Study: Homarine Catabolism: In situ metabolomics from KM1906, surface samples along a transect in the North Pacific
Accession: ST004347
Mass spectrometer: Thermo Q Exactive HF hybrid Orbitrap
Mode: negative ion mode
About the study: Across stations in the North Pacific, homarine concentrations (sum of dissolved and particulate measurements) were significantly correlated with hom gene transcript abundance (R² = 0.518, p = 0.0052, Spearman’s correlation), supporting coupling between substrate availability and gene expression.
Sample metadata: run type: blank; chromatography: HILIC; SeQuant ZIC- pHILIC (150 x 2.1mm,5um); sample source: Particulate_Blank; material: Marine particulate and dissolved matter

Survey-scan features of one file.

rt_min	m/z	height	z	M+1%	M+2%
9.56	258.921	3.9e4	-	-	-
9.58	214.080	3.0e5	-	-	-
9.58	141.000	2.0e5	-	-	-
9.58	93.019	9.4e4	-	-	-
9.58	297.153	6.2e4	-	-	-
9.58	283.637	5.8e4	-	-	-
9.58	116.933	5.5e4	-	-	-
9.59	92.024	2.4e5	-	-	-
9.59	65.013	2.3e5	-	-	-
9.59	159.066	1.4e5	-	-	-
9.59	157.051	1.4e5	-	-	-
9.59	123.055	1.4e5	-	-	-
9.59	107.024	1.2e5	-	-	-
9.59	66.008	1.2e5	-	-	-
9.59	147.067	9.8e4	-	-	-
9.59	180.957	8.5e4	-	-	-
9.59	173.046	7.6e4	-	-	-
9.59	268.071	6.9e4	-	-	-
9.59	177.077	6.2e4	-	-	-
9.59	311.902	6.2e4	-	-	-
9.59	108.056	4.8e4	-	-	-
9.59	84.019	4.6e4	-	-	-
9.61	212.132	8.2e4	-	-	-
9.61	142.962	4.8e4	-	-	-
9.61	191.056	4.6e4	-	-	-
9.63	117.928	8.5e4	-	-	-
9.63	114.019	8.4e4	-	-	-
9.63	174.974	6.0e4	-	-	-
9.63	160.051	5.6e4	-	-	-
9.63	192.911	4.3e4	-	-	-
9.64	61.001	2.7e5	-	-	-
9.66	130.040	1.6e5	-	-	-
9.66	114.935	9.0e4	-	-	-
9.66	211.281	8.5e4	-	-	-
9.66	227.271	8.3e4	-	-	-
9.66	150.958	4.5e4	-	-	-
9.66	125.899	4.1e4	-	-	-
9.67	121.051	2.1e5	-	-	-
9.67	148.051	2.0e5	-	-	-
9.67	105.045	2.0e5	-	-	-
9.67	118.040	1.8e5	-	-	-
9.67	171.066	1.7e5	-	-	-
9.67	133.051	1.4e5	-	-	-
9.67	195.905	1.2e5	-	-	-
9.67	186.078	1.1e5	-	-	-
9.67	144.056	8.4e4	-	-	-
9.67	90.009	8.0e4	-	-	-
9.67	146.071	7.5e4	-	-	-
9.67	146.035	7.1e4	-	-	-
9.67	146.024	5.9e4	-	-	-
9.67	203.092	5.2e4	-	-	-
9.67	165.077	4.8e4	-	-	-
9.69	94.963	6.8e4	-	-	-
9.70	150.066	1.4e5	-	-	-
9.70	86.024	1.2e5	-	-	-
9.70	161.045	6.3e4	-	-	-
9.70	121.040	5.7e4	-	-	-
9.70	272.924	5.6e4	-	-	-
9.70	258.921	5.2e4	-	-	-
9.70	61.036	4.8e4	-	-	-
9.72	68.013	2.6e5	-	-	-
9.72	65.013	2.5e5	-	-	-
9.72	82.040	2.0e5	-	-	-
9.72	81.045	1.7e5	-	-	-
9.72	65.997	1.7e5	-	-	-
9.72	110.035	1.4e5	-	-	-
9.72	93.008	1.2e5	-	-	-
9.72	108.019	9.3e4	-	-	-
9.72	68.024	4.9e4	-	-	-
9.72	141.965	4.5e4	-	-	-
9.72	100.039	4.1e4	-	-	-
9.73	339.200	5.4e4	-	-	-
9.73	214.934	4.8e4	-	-	-
9.73	157.086	4.5e4	-	-	-
9.76	135.982	5.1e4	-	-	-
9.78	78.966	2.2e5	-	-	-
9.79	120.056	3.1e5	-	-	-
9.79	121.051	2.9e5	-	-	-
9.79	130.040	2.9e5	-	-	-
9.79	118.040	2.5e5	-	-	-
9.79	134.035	2.4e5	-	-	-
9.79	157.051	2.3e5	-	-	-
9.79	105.045	2.3e5	-	-	-
9.79	150.066	1.7e5	-	-	-
9.79	212.130	9.5e4	-	-	-
9.79	187.061	7.7e4	-	-	-
9.79	300.979	6.7e4	-	-	-
9.81	281.248	6.6e4	-	-	-
9.81	125.899	5.6e4	-	-	-
9.84	268.071	6.1e4	-	-	-
9.85	171.067	2.8e5	-	-	-
9.85	92.024	2.5e5	-	-	-
9.85	82.029	2.5e5	-	-	-
9.85	163.062	2.0e5	-	-	-
9.85	136.051	1.9e5	-	-	-
9.85	186.078	1.8e5	-	-	-
9.85	123.055	1.7e5	-	-	-
9.85	147.067	1.6e5	-	-	-
9.85	173.082	1.5e5	-	-	-
9.85	189.077	1.4e5	-	-	-
